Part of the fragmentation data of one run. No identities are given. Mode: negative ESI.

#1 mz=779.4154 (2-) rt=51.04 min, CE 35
# m/z (Th),Int.
421.299,30
707.720,332
708.582,43
713.591,87
722.465,334
723.191,280
740.689,42
747.678,169
748.635,40
749.705,28
753.643,22
755.874,398
756.597,251
762.595,999
763.620,72
764.725,986
765.582,102
770.651,318
771.715,20
872.521,21

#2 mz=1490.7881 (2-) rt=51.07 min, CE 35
# m/z (Th),Int.
1446.753,417
1468.692,999

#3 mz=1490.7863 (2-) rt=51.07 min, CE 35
# m/z (Th),Int.
1447.164,428
1469.115,999

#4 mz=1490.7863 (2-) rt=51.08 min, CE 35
# m/z (Th),Int.
1447.481,375
1469.406,999

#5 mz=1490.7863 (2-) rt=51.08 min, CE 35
# m/z (Th),Int.
1446.839,365
1468.722,569
1469.521,22
1979.701,999

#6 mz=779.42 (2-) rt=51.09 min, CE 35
# m/z (Th),Int.
403.217,27
421.240,28
577.182,24
642.738,24
650.971,35
665.838,21
707.505,260
708.129,115
713.585,55
722.617,498
740.625,41
747.703,233
749.118,27
750.407,50
753.539,84
755.597,252
756.275,457
762.331,999
763.009,330
764.539,866
765.145,378
770.649,249
872.604,38
1082.553,40
1120.404,21
1137.664,46
1445.753,26

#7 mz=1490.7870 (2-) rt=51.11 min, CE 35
# m/z (Th),Int.
1446.733,412
1468.695,999

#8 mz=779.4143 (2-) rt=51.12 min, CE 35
# m/z (Th),Int.
403.300,32
651.186,28
686.317,39
707.713,300
713.688,85
722.440,169
723.089,152
728.013,27
740.643,29
747.467,190
748.095,64
749.366,34
755.850,486
756.503,92
761.852,148
762.613,737
764.682,999
770.639,178
1082.619,21
1137.744,53
1138.833,21

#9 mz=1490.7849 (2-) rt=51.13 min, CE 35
# m/z (Th),Int.
1447.082,411
1469.054,999

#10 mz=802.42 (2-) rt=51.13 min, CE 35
# m/z (Th),Int.
572.540,413
613.778,776
688.733,300
752.006,439
757.664,699
765.813,671
792.598,654
861.729,396
1433.575,999

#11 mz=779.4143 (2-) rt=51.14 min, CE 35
# m/z (Th),Int.
403.266,20
651.162,52
666.071,35
707.661,261
708.616,45
713.408,44
714.078,30
722.643,359
723.478,39
727.744,29
741.263,35
747.732,124
753.808,34
755.969,462
756.760,147
761.887,192
762.505,435
763.125,397
764.720,999
765.650,123
770.684,274
1082.681,27
1137.653,22

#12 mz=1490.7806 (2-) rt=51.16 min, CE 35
# m/z (Th),Int.
1446.773,433
1468.680,999

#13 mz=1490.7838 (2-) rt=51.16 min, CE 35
# m/z (Th),Int.
1447.021,401
1469.013,999

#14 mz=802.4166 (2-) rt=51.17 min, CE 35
# m/z (Th),Int.
255.005,455
322.361,491
528.286,214
530.074,999
572.313,587
602.929,394
670.145,693
755.914,190

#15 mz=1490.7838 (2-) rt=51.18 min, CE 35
# m/z (Th),Int.
1143.604,38
1446.719,575
1468.646,999
1940.193,72

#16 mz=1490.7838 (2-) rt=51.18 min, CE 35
# m/z (Th),Int.
1447.635,395
1469.587,999
1993.683,39

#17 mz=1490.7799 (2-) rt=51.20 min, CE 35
# m/z (Th),Int.
992.713,32
1225.699,53
1446.782,360
1459.753,84
1468.807,999
1470.108,26
1734.439,29
1847.803,57
1860.948,340
1877.112,25
1889.770,30
1905.297,28
1963.154,26
1971.688,25
1978.075,20

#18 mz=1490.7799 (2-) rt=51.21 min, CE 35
# m/z (Th),Int.
1447.463,407
1469.395,999

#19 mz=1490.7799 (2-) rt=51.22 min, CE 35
# m/z (Th),Int.
1447.971,410
1469.931,999

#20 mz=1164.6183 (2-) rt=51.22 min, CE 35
# m/z (Th),Int.
1120.812,425
1142.765,999
1953.923,21

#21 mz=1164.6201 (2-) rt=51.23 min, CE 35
# m/z (Th),Int.
1120.682,457
1142.536,999
1958.164,25

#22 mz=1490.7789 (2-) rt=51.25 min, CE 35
# m/z (Th),Int.
1447.372,22
1448.096,394
1470.034,999
1955.090,22

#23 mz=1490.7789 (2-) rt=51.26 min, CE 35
# m/z (Th),Int.
1448.613,417
1470.592,999

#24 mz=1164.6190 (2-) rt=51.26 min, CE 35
# m/z (Th),Int.
1120.634,416
1121.251,303
1134.006,24
1142.556,999
1143.190,732
1997.329,276

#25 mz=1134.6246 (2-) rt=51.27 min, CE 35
# m/z (Th),Int.
503.499,176
520.855,237
730.439,235
758.619,147
942.713,235
1036.649,144
1101.981,69
1113.897,284
1582.937,59
1753.606,58
1900.293,999
1940.462,65
1947.220,79
1949.168,76
1952.036,473
1955.034,72
1965.718,95
1967.363,68
1969.003,111
1977.045,92
1978.230,147
1981.390,150
1985.338,66
1990.605,93
1995.295,89
1996.180,75
1996.926,76
1999.345,149

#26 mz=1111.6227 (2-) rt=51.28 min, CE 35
# m/z (Th),Int.
584.420,94
641.530,92
642.662,102
721.273,104
722.122,76
889.762,92
940.629,79
941.438,234
949.928,399
993.761,80
1002.885,109
1024.455,315
1025.347,91
1046.338,474
1047.285,136
1090.863,999
1091.702,158
1103.304,428
1229.575,72
1425.719,108
1442.800,82
1470.816,327
1471.833,216
1488.690,172
1489.882,163
1539.958,100
1540.830,109
1638.901,139

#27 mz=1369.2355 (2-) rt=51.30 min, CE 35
# m/z (Th),Int.
1325.212,335
1347.188,999

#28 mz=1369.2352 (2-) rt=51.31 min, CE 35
# m/z (Th),Int.
1325.623,312
1347.599,999

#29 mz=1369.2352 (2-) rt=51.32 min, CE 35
# m/z (Th),Int.
1325.221,334
1338.416,22
1347.142,999

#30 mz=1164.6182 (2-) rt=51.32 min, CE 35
# m/z (Th),Int.
1120.942,391
1121.759,102
1142.854,999
1143.633,189

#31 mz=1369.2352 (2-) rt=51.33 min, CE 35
# m/z (Th),Int.
1325.911,312
1347.843,999

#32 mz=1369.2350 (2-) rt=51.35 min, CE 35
# m/z (Th),Int.
1325.228,306
1347.114,999
1347.750,37

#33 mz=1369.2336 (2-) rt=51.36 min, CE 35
# m/z (Th),Int.
1325.487,297
1347.463,999

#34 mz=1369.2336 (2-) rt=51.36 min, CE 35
# m/z (Th),Int.
1325.182,329
1347.133,999
1973.359,43

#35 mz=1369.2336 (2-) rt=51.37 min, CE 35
# m/z (Th),Int.
1325.848,296
1347.792,999

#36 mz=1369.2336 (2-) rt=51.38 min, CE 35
# m/z (Th),Int.
1326.312,309
1348.276,999

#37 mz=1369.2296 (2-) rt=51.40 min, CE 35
# m/z (Th),Int.
1325.190,289
1347.200,999
1999.496,23

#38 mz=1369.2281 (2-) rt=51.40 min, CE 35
# m/z (Th),Int.
1325.524,296
1347.509,999

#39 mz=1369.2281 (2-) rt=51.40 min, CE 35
# m/z (Th),Int.
1325.191,306
1338.264,22
1347.192,999

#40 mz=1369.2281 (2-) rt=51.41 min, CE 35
# m/z (Th),Int.
1325.931,313
1347.875,999

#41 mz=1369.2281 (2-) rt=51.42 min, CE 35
# m/z (Th),Int.
1326.332,285
1348.332,999

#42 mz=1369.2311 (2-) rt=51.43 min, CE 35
# m/z (Th),Int.
1326.277,307
1348.244,999

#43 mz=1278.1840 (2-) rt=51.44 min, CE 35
# m/z (Th),Int.
1234.342,399
1256.252,999

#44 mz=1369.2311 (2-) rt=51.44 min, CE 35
# m/z (Th),Int.
1326.787,297
1348.754,999

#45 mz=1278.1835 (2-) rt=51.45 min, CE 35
# m/z (Th),Int.
1234.519,358
1256.437,999

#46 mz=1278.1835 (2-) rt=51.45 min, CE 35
# m/z (Th),Int.
1234.191,490
1247.378,29
1256.182,999

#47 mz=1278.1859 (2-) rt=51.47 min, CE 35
# m/z (Th),Int.
1234.326,408
1256.237,999

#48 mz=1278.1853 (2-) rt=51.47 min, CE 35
# m/z (Th),Int.
1234.510,335
1256.429,999

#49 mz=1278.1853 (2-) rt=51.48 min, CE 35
# m/z (Th),Int.
1234.177,501
1256.117,999

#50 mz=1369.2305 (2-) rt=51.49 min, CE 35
# m/z (Th),Int.
1326.227,26
1326.875,276
1348.759,999

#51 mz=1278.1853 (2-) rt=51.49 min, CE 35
# m/z (Th),Int.
1234.909,372
1256.852,999

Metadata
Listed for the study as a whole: food metagenome, blank sample
MS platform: LTQ-FT (Thermo Fisher Scientific)
Sample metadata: food: Yogurt; organism: food metagenome
Title: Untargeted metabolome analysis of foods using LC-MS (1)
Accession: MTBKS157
